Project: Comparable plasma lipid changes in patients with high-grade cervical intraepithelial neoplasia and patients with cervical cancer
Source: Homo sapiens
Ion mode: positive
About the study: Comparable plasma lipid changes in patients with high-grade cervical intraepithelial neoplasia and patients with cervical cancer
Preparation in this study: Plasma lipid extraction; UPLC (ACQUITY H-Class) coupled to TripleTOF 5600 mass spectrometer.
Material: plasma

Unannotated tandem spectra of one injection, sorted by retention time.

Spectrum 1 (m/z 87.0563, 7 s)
#M/Z	I(rel) [%]
58.064	4
59.050	9
59.054	13
59.065	9
59.069	4
70.030	4
87.055	100
87.058	82

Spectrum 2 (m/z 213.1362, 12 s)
#M/Z	I(rel) [%]
127.087	63
154.084	25
154.127	25
171.073	37
171.087	25
171.113	37
171.121	50
213.138	100

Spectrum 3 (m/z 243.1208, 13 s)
#M/Z	I(rel) [%]
113.054	32
113.058	77
113.063	55
187.143	100
187.150	100
198.129	23
198.953	32
243.119	87

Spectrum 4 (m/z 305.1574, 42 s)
#M/Z	I(rel) [%]
111.118	11
128.954	11
164.917	11
222.883	11
222.963	22
222.969	17
247.145	22
305.161	100

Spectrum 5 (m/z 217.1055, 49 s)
#M/Z	I(rel) [%]
69.070	4
69.078	8
98.972	12
98.977	15
129.135	8
158.013	65
173.074	8
175.985	8
217.106	100

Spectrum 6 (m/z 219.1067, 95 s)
#M/Z	I(rel) [%]
98.972	25
98.977	44
113.058	12
158.991	49
158.995	100
158.998	51
159.027	15
159.030	34
159.036	20
159.041	15

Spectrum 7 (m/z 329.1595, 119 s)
#M/Z	I(rel) [%]
98.985	100
157.013	24
174.986	50
174.990	100
174.995	74
176.982	50
176.986	38
176.993	62
250.996	50
252.994	87
252.999	100
253.003	62
253.008	62

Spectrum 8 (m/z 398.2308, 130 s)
#M/Z	I(rel) [%]
88.109	5
149.023	40
149.028	20
233.110	15
233.121	20
338.965	10
398.228	100
398.233	75

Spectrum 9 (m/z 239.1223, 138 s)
#M/Z	I(rel) [%]
89.057	49
133.086	100
133.091	76
183.117	49
197.094	76

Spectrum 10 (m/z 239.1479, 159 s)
#M/Z	I(rel) [%]
80.952	6
89.059	9
133.083	12
133.088	15
155.082	9
177.110	6
183.122	6
197.094	9
239.150	100

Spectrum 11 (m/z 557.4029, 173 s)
#M/Z	I(rel) [%]
498.332	18
498.354	23
499.338	87
499.354	68
499.364	63
499.376	23
527.314	23
557.398	77
557.408	100

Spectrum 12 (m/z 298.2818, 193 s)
#M/Z	I(rel) [%]
127.080	11
140.115	11
248.239	33
248.250	22
256.960	22
256.972	17
266.240	5
266.249	22
266.254	22
266.259	28
298.280	100
298.285	67

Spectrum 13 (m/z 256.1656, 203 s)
#M/Z	I(rel) [%]
127.087	10
133.078	10
133.089	16
196.915	16
214.145	16
239.141	37
239.148	100
239.159	26
239.167	21

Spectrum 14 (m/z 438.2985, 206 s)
#M/Z	I(rel) [%]
239.150	11
266.282	7
284.297	7
420.279	11
421.334	7
421.343	11
421.349	32
421.357	21
421.369	14
438.293	93
438.302	100

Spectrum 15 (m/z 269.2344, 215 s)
#M/Z	I(rel) [%]
59.067	50
119.092	100
159.118	100
213.129	50
213.158	50
214.166	50
214.753	50
225.012	50
227.143	50
227.179	50
227.205	50
231.046	50
233.222	50
251.197	50
251.253	50
252.139	50

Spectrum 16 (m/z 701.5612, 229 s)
#M/Z	I(rel) [%]
310.190	5
387.282	5
639.898	5
641.779	5
684.525	11
699.350	11
701.560	100
701.568	88

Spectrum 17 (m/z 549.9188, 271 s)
#M/Z	I(rel) [%]
540.896	5
541.383	8
541.396	15
541.409	23
541.416	10
541.425	13
549.911	88
549.924	100

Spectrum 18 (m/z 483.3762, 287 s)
#M/Z	I(rel) [%]
133.081	6
177.116	6
466.344	6
466.381	9
466.841	6
474.855	34
474.865	18
474.871	22
474.877	22
475.367	9
483.376	100
483.382	56

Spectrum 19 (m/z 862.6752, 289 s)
#M/Z	I(rel) [%]
180.989	7
263.274	7
345.354	7
507.988	7
639.119	7
694.769	7
694.870	7
698.730	7
713.202	7
738.806	7
756.849	7
758.997	7
800.762	7
801.178	7
802.010	7
803.058	7
803.976	7
862.674	100
862.683	99

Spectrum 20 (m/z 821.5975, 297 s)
#M/Z	I(rel) [%]
187.144	3
653.782	6
821.586	64
821.594	53
821.606	100

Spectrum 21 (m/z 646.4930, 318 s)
#M/Z	I(rel) [%]
540.938	10
558.912	10
584.938	10
646.486	100

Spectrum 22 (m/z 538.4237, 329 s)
#M/Z	I(rel) [%]
505.094	12
521.128	25
521.147	19
538.418	100
538.425	75

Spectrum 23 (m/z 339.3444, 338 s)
#M/Z	I(rel) [%]
59.061	5
212.208	11
322.322	11
339.346	100

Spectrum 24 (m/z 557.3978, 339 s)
#M/Z	I(rel) [%]
59.065	12
548.885	61
557.398	100

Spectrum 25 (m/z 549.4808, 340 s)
#M/Z	I(rel) [%]
540.900	21
549.481	58
549.487	100

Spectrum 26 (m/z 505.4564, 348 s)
#M/Z	I(rel) [%]
59.061	13
221.136	13
496.862	13
496.881	27
505.456	100

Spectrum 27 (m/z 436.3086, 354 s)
#M/Z	I(rel) [%]
391.276	10
391.282	16
419.312	6
419.370	6
436.305	87
436.314	100

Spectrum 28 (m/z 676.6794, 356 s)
#M/Z	I(rel) [%]
338.332	35
338.340	41
338.348	41
339.339	35
339.344	41
339.349	35
614.836	11
676.677	100
676.688	82

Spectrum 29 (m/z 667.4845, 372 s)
#M/Z	I(rel) [%]
605.903	13
659.473	13
667.476	57
667.486	100
667.494	44

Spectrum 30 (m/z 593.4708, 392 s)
#M/Z	I(rel) [%]
59.066	7
584.919	23
593.462	100
593.469	84
593.476	61

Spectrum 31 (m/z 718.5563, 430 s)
#M/Z	I(rel) [%]
87.106	4
184.074	7
586.949	7
718.556	100

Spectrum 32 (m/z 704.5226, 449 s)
#M/Z	I(rel) [%]
675.527	16
675.538	27
675.549	24
675.560	16
675.568	16
694.642	8
704.516	100
704.523	68
704.531	71

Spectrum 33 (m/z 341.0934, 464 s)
#M/Z	I(rel) [%]
59.060	4
88.113	4
280.931	4
323.229	4
341.095	100

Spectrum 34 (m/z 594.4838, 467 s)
#M/Z	I(rel) [%]
264.723	4
297.173	4
475.160	4
488.873	4
490.868	4
491.253	4
506.995	4
532.882	4
585.927	8
594.484	100

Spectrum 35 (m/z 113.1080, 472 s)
#M/Z	I(rel) [%]
57.079	5
68.017	5
69.033	10
69.041	5
70.069	5
71.060	5
71.090	10
79.052	5
84.077	5
84.083	5
84.993	5
113.105	70
113.108	100
113.111	40

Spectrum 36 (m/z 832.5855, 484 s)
#M/Z	I(rel) [%]
570.567	7
572.547	11
829.990	7
832.589	99
832.597	100

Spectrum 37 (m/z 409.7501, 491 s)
#M/Z	I(rel) [%]
341.163	11
341.169	22
341.174	30
341.182	41
341.187	33
341.192	15
342.187	7
409.745	55
409.754	100

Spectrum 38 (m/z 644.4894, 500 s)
#M/Z	I(rel) [%]
59.066	4
540.860	4
564.411	4
582.921	4
585.673	4
586.426	4
600.773	4
600.957	4
601.002	4
601.182	4
644.487	100
644.494	95

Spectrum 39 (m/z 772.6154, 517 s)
#M/Z	I(rel) [%]
728.821	14
772.611	93
772.619	100
772.626	86

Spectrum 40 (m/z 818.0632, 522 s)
#M/Z	I(rel) [%]
806.554	22
806.566	45
806.578	39
807.561	39
807.573	55
807.585	55
808.561	17
818.062	100
818.070	55

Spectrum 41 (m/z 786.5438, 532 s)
#M/Z	I(rel) [%]
662.849	11
690.159	11
690.734	11
697.774	11
724.863	11
726.275	11
726.519	11
727.475	11
728.535	11
728.573	11
734.557	11
745.612	11
756.166	11
756.667	11
757.343	11
786.540	100

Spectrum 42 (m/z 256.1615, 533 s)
#M/Z	I(rel) [%]
127.084	17
133.081	9
154.086	9
177.110	13
214.158	13
239.141	35
239.146	43
239.150	100
239.157	35
239.185	9
256.159	35

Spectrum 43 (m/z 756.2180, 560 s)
#M/Z	I(rel) [%]
184.074	50
571.563	50
730.594	50
732.547	50
752.575	100
754.270	50

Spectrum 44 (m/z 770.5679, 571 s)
#M/Z	I(rel) [%]
758.525	16
758.552	26
758.560	67
758.568	46
758.584	24
759.557	20
759.568	23
759.576	31
760.573	18
770.562	100
770.569	83
770.577	71

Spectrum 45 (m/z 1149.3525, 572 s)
#M/Z	I(rel) [%]
758.583	27
759.560	19
780.551	27
781.550	19
781.562	23
782.549	24
1149.345	96
1149.359	100

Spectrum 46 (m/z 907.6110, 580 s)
#M/Z	I(rel) [%]
629.553	14
630.539	35
630.546	28
630.553	42
630.568	35
890.554	21
890.563	28
890.575	31
890.592	24
907.597	100
907.606	82
907.619	61

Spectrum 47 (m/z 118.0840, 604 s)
#M/Z	I(rel) [%]
58.067	9
58.072	6
72.082	4
86.097	21
86.100	11
100.111	4
101.122	9
118.087	100

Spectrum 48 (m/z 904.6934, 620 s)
#M/Z	I(rel) [%]
116.056	5
790.560	15
904.685	75
904.698	100
904.706	75

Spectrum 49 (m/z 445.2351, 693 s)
#M/Z	I(rel) [%]
59.063	23
341.022	23
428.376	15
429.084	15
429.098	23
445.230	100
445.239	100

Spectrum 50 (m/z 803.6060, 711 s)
#M/Z	I(rel) [%]
745.561	38
745.573	71
745.592	55
745.600	47
745.607	47
745.627	23
803.595	59
803.603	100

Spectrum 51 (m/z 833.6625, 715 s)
#M/Z	I(rel) [%]
775.582	36
775.589	47
775.601	67
833.669	100
